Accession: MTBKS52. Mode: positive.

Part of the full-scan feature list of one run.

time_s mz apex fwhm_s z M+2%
901 178.986 1.4e1 6 - -
901 101.514 2.7e1 11 - -
901 526.498 2.6e1 8 - -
901 543.172 2.6e1 7 - -
901 482.451 2.4e1 4 - -
902 524.486 3.3e1 5 - -
902 484.462 2.7e1 10 - -
902 617.528 1.5e1 4 - -
902 656.541 1.2e1 4 - -
902 634.587 3.5e1 4 - -
902 578.521 3.4e1 4 - -
902 647.570 2.0e1 5 - -
902 599.443 1.7e1 5 - -
903 145.956 4.6e1 6 - -
903 142.994 4.1e1 9 - -
903 540.515 2.2e1 5 - -
904 165.992 4.1e1 11 - -
904 560.478 2.9e1 16 - -
904 114.019 2.5e1 5 - -
904 603.365 2.4e1 7 - -
904 125.970 1.4e1 3 - -
904 457.281 1.2e1 5 - -
904 538.501 3.7e1 10 - -
904 508.246 3.1e1 5 - -
904 686.612 1.6e1 5 - -
905 536.481 4.3e1 6 - -
905 568.537 3.6e1 4 - -
905 576.517 3.5e1 7 - -
905 582.557 3.4e1 6 - -
905 619.559 1.9e1 5 - -
905 542.181 1.6e1 5 - -
905 735.409 4.1e1 6 - -
905 138.981 3.3e1 9 - -
905 592.555 3.2e1 4 - -
905 633.592 1.7e1 3 - -
905 521.454 1.7e1 5 - -
905 638.624 1.4e1 5 - -
906 548.483 4.3e1 10 - -
906 541.166 3.7e1 4 - -
906 546.470 3.1e1 9 - -
906 468.426 1.8e1 4 - -
906 466.408 1.6e1 6 - -
906 137.969 1.6e1 7 - -
906 715.143 1.6e1 4 - -
906 525.492 1.3e1 5 - -
906 183.964 1.1e1 6 - -
906 145.959 6.1e1 9 - -
906 110.023 4.1e1 9 - -
906 215.125 1.0e1 3 - -
907 610.581 3.7e1 6 - -
907 113.969 3.6e1 22 - -
907 590.522 3.2e1 7 - -
907 313.899 2.3e1 7 - -
907 518.449 2.2e1 8 - -
907 649.605 1.6e1 6 - -
907 555.379 1.4e1 3 - -
907 507.421 1.4e1 2 - -
907 559.357 3.7e1 5 - -
907 241.883 2.5e1 4 - -
907 506.447 2.5e1 13 - -
907 113.520 1.9e1 8 - -
907 313.892 1.9e1 5 - -
907 652.615 1.9e1 3 - -
907 478.407 1.6e1 6 - -
907 467.265 1.4e1 5 - -
908 520.456 3.5e1 13 - -
908 596.560 3.4e1 7 - -
908 620.566 3.3e1 3 - -
908 560.485 3.2e1 5 - -
908 624.601 2.3e1 4 - -
908 659.578 1.5e1 3 - -
909 100.966 3.0e1 7 - -
909 182.184 1.0e1 4 - -
909 165.992 5.2e1 12 - -
909 538.509 4.6e1 5 - -
909 550.495 4.5e1 7 - -
909 578.529 3.9e1 6 - -
909 286.891 2.0e1 5 - -
909 541.513 1.7e1 4 - -
909 452.385 1.2e1 4 - -
910 284.902 4.0e1 3 - -
910 634.581 4.0e1 4 - -
910 526.509 3.5e1 6 - -
910 494.434 2.7e1 3 - -
910 498.476 2.5e1 5 - -
910 586.492 2.1e1 6 - -
910 688.619 2.0e1 5 - -
910 647.571 1.9e1 6 - -
910 224.985 1.1e1 6 - -
910 660.603 2.7e1 7 - -
910 117.965 2.5e1 14 - -
910 676.614 2.3e1 5 - -
910 633.576 2.0e1 4 - -
910 521.467 1.8e1 4 - -
910 647.407 1.6e1 4 - -
910 589.511 1.5e1 6 - -
911 186.978 6.5e1 21 - -
911 245.874 4.6e1 26 - -
911 574.504 3.5e1 7 - -
911 504.430 2.1e1 4 - -
911 492.424 1.9e1 14 - -
911 519.443 1.1e1 4 - -
911 149.028 1.1e1 8 - -
912 101.016 4.4e1 25 - -
912 101.514 4.2e1 6 - -
912 658.572 3.1e1 6 - -
912 621.578 2.5e1 4 - -
912 101.971 1.5e1 11 - -
912 185.992 1.1e1 5 - -
912 282.902 1.0e1 3 - -
912 145.960 5.7e1 3 - -
912 223.985 5.5e1 22 - -
912 522.474 5.0e1 13 - -
912 560.477 3.7e1 5 - -
912 453.761 3.6e1 10 - -
912 648.592 3.4e1 14 - -
912 509.449 1.9e1 5 - -
912 466.411 1.7e1 4 - -
912 246.869 1.4e1 3 - -
912 301.134 1.3e1 7 - -
913 142.992 5.0e1 20 - -
913 538.494 4.8e1 5 - -
913 113.520 1.5e1 4 - -
913 454.777 9.7e0 6 - -
913 100.017 6.0e1 41 - -
913 110.023 4.9e1 21 - -
913 634.588 3.7e1 4 - -
913 638.614 3.0e1 4 - -
913 628.541 2.7e1 5 - -
913 659.589 1.4e1 4 - -
913 830.435 1.1e1 3 - -
914 646.580 3.0e1 5 - -
914 619.565 2.2e1 3 - -
914 582.556 3.9e1 8 - -
914 512.480 3.7e1 6 - -
914 551.502 2.7e1 5 - -
914 670.576 1.8e1 4 - -
914 413.254 1.8e1 4 - -
914 483.449 1.1e1 5 - -
914 136.024 1.1e1 8 - -
915 182.965 6.7e1 14 - -
915 596.564 3.2e1 3 - -
915 533.451 2.1e1 6 - -
915 645.564 1.4e1 4 - -
915 592.547 4.2e1 3 - -
915 600.507 2.7e1 5 - -
915 928.170 1.6e1 5 - -
915 571.442 1.6e1 7 - -
915 244.880 1.4e1 6 - -
916 494.438 4.6e1 6 - -
916 578.523 4.6e1 9 - -
916 574.488 3.3e1 5 - -
916 662.593 3.0e1 7 - -
916 492.435 1.9e1 8 - -
916 561.481 1.9e1 3 - -
916 637.579 1.8e1 5 - -
916 470.430 1.7e1 4 - -
916 124.968 1.5e1 10 - -
916 338.334 1.3e1 3 - -
916 552.511 5.9e1 10 - -
916 594.549 4.7e1 6 1 -
916 522.462 4.4e1 3 - -
916 537.488 3.3e1 8 - -
916 637.592 2.2e1 4 - -
916 513.484 2.0e1 5 - -
916 109.525 9.1e0 9 - -
917 471.298 6.7e1 5 - -
917 507.242 4.6e1 5 - -
917 618.553 4.3e1 5 - -
917 518.438 2.5e1 6 - -
917 586.500 2.3e1 5 - -
917 313.891 2.3e1 6 - -
917 102.510 1.4e1 17 - -
917 102.134 1.3e1 13 - -
917 115.970 6.1e1 38 - -
917 562.507 5.0e1 4 - -
917 508.455 3.8e1 3 - -
917 644.554 2.9e1 5 - -
917 313.900 2.5e1 5 - -
917 581.537 1.8e1 4 - -
917 302.887 1.5e1 6 - -
918 568.541 4.1e1 5 - -
918 590.514 3.9e1 4 - -
918 634.575 3.8e1 8 - -
918 498.474 2.9e1 6 - -
918 453.769 2.9e1 8 - -
918 649.604 2.0e1 5 - -
918 611.598 1.8e1 6 - -
918 526.504 4.9e1 9 - -
918 241.879 3.0e1 4 - -
918 525.493 2.8e1 7 - -
918 146.982 2.5e1 11 - -
918 670.584 2.2e1 6 - -
918 450.365 1.6e1 6 - -
918 113.520 1.2e1 2 - -
919 605.547 1.9e1 6 - -
919 167.985 1.7e1 6 - -
919 673.590 1.6e1 4 - -
919 578.532 5.3e1 6 - -
919 101.512 4.5e1 26 - -
919 591.529 2.9e1 5 - -
919 539.505 2.2e1 5 - -
919 927.166 2.0e1 15 - -
919 188.974 1.0e1 7 - -
920 520.452 3.9e1 10 - -
920 540.509 3.7e1 14 - -
920 602.524 3.1e1 5 - -
920 534.467 4.3e1 18 - -
920 549.481 2.6e1 3 - -
920 286.894 2.0e1 2 - -
921 568.553 4.3e1 2 - -
921 165.995 3.7e1 4 - -
921 658.587 2.7e1 6 - -
921 686.600 2.0e1 4 - -
921 518.433 1.9e1 6 - -
921 137.967 1.6e1 15 - -
921 149.027 1.1e1 5 - -
921 620.559 4.8e1 6 - -
921 632.570 3.9e1 4 - -
921 223.986 3.7e1 5 - -
921 660.595 3.1e1 4 - -
921 532.455 3.0e1 8 - -
921 158.968 2.9e1 7 - -
921 537.478 2.7e1 4 - -
921 664.632 2.6e1 5 - -
921 617.545 2.0e1 5 - -
922 284.899 3.7e1 10 - -
922 245.878 3.4e1 5 - -
922 229.140 1.1e1 4 - -
922 596.572 4.1e1 6 - -
922 674.613 3.6e1 15 - -
922 630.548 3.1e1 13 - -
922 482.445 3.0e1 17 - -
922 628.554 2.8e1 5 - -
922 672.579 2.5e1 4 - -
922 558.461 2.3e1 5 - -
922 687.589 1.4e1 8 - -
923 620.571 4.5e1 4 - -
923 574.497 3.9e1 10 - -
923 499.480 1.9e1 4 - -
923 505.221 1.8e1 4 - -
923 301.131 1.4e1 10 - -
923 498.465 3.3e1 4 - -
923 674.602 3.1e1 4 - -
923 589.518 2.4e1 6 - -
923 698.602 1.8e1 7 - -
923 101.969 1.5e1 9 - -
923 694.671 1.4e1 5 - -
923 486.479 1.2e1 8 - -
924 510.467 4.6e1 10 - -
924 496.452 3.9e1 10 - -
924 525.482 2.8e1 6 - -
924 595.555 2.5e1 5 - -
924 117.964 2.1e1 7 - -
924 583.568 1.3e1 3 - -
924 714.638 1.2e1 4 - -
924 606.550 6.4e1 20 - -
924 608.570 4.8e1 21 - -
924 568.536 3.6e1 5 - -
924 549.487 2.8e1 3 - -
924 677.646 1.6e1 4 - -
924 124.973 1.4e1 10 - -
925 534.454 4.3e1 5 - -
925 223.983 4.3e1 6 - -
925 565.510 3.6e1 4 - -
925 646.592 3.6e1 8 - -
925 556.545 2.4e1 2 - -
925 136.026 1.3e1 8 - -
925 113.521 1.1e1 5 - -
925 622.579 5.3e1 12 - -
925 540.508 4.7e1 4 - -
925 579.527 3.0e1 3 - -
925 484.458 2.9e1 11 - -
925 586.487 2.6e1 4 - -
925 686.623 2.5e1 4 - -
925 506.439 2.4e1 12 - -
925 680.651 2.0e1 4 - -
925 313.899 1.8e1 6 - -
926 566.522 6.7e1 10 - -
926 552.515 6.6e1 11 1 -
926 548.482 5.4e1 23 - -
926 678.626 3.5e1 6 - -
926 676.614 3.3e1 10 - -
926 138.982 3.0e1 12 - -
926 635.597 3.0e1 6 - -
926 507.234 2.3e1 7 - -
926 598.598 2.3e1 4 - -
926 483.450 1.0e1 4 - -
926 550.493 6.3e1 5 - -
926 522.472 5.1e1 16 - -
926 576.503 4.7e1 4 - -
926 650.602 3.6e1 4 - -
926 600.517 3.6e1 6 - -
926 672.597 3.4e1 3 - -
926 563.514 2.7e1 3 - -
926 114.016 2.0e1 6 - -
926 584.481 1.5e1 4 - -
927 383.259 6.5e1 11 - -
927 632.559 4.4e1 4 - -
927 660.605 3.8e1 5 - -
927 101.513 3.4e1 17 - -
927 245.871 3.3e1 7 - -
927 535.462 2.1e1 4 - -
927 471.303 3.6e1 8 - -
927 575.501 3.2e1 8 - -
927 100.964 2.8e1 4 - -
927 642.551 2.8e1 14 - -
927 156.994 2.2e1 6 - -
927 715.619 1.0e1 5 - -
928 550.501 6.5e1 4 - -
928 658.587 3.2e1 6 - -
928 673.588 1.9e1 6 - -
928 689.628 1.6e1 10 - -
928 244.878 1.4e1 6 - -
928 559.338 1.2e1 5 - -
928 616.536 3.7e1 7 - -
928 507.248 2.2e1 8 - -
928 712.609 1.8e1 5 - -
928 103.963 1.6e1 8 - -
928 783.502 1.6e1 5 - -
928 124.966 1.6e1 7 - -
928 102.132 1.5e1 20 - -
928 629.547 1.4e1 4 - -
929 568.548 4.2e1 6 - -
929 553.514 3.7e1 6 - -
929 555.531 2.8e1 7 - -
929 113.972 2.6e1 4 - -
929 584.567 2.2e1 6 - -
929 666.637 2.1e1 6 - -
929 558.457 1.9e1 3 - -
929 514.506 1.6e1 5 - -
929 634.577 5.1e1 11 - -
929 602.525 4.8e1 10 - -
929 581.535 3.2e1 5 - -
929 625.600 2.2e1 5 - -
930 512.492 3.6e1 6 - -
930 586.490 2.9e1 2 - -
930 492.424 2.5e1 3 - -
930 687.624 2.0e1 3 - -
930 547.465 1.7e1 6 - -
930 568.528 4.8e1 5 1 -
930 692.633 2.9e1 5 - -
930 605.537 2.8e1 11 - -
930 504.427 1.8e1 4 - -
930 585.587 9.2e0 3 - -
931 592.539 6.6e1 15 1 -
931 562.496 6.0e1 15 - -
931 284.902 3.0e1 3 - -
931 561.485 2.6e1 11 - -
931 468.424 1.8e1 4 - -
931 313.887 1.6e1 6 - -
932 560.485 4.2e1 4 - -
932 520.454 3.7e1 22 - -
932 600.510 2.9e1 2 - -
932 676.634 3.6e1 6 - -
933 567.526 4.1e1 12 - -
933 504.417 1.4e1 4 - -
933 715.606 1.4e1 5 - -
933 136.032 1.2e1 5 - -
933 622.586 6.2e1 8 - -
933 524.489 6.0e1 12 - -
933 165.989 3.2e1 3 - -
933 702.626 2.8e1 4 - -
933 158.960 2.4e1 8 - -
933 156.990 1.6e1 5 - -
933 500.476 1.5e1 4 - -
933 519.441 1.3e1 6 - -
934 602.515 4.7e1 14 - -
934 115.968 3.4e1 3 - -
934 595.553 3.3e1 9 - -
934 484.461 2.3e1 3 - -
934 688.637 2.2e1 7 - -
934 182.193 1.3e1 8 - -
934 182.965 6.5e1 15 - -
934 141.958 4.5e1 4 - -
934 512.480 3.6e1 5 - -
934 601.500 1.9e1 4 - -
934 215.123 1.6e1 8 - -
934 117.965 1.5e1 4 - -
934 625.500 1.5e1 5 - -
934 765.421 1.3e1 8 - -
935 582.553 5.1e1 11 - -
935 591.529 3.8e1 9 - -
935 110.023 3.7e1 16 - -
935 553.525 3.5e1 6 - -
935 609.568 3.1e1 9 - -
935 706.663 2.3e1 5 - -
935 114.020 1.7e1 9 - -
935 486.466 1.3e1 4 - -
935 594.550 6.7e1 4 - -
935 650.611 4.4e1 3 - -
935 646.580 3.7e1 6 - -
935 661.606 2.5e1 6 - -
935 704.628 2.0e1 6 - -
935 102.091 1.3e1 9 - -
935 687.592 1.1e1 2 - -
936 620.563 5.7e1 12 - -
936 565.517 4.1e1 10 - -
936 586.495 3.8e1 6 - -
936 690.636 3.4e1 15 - -
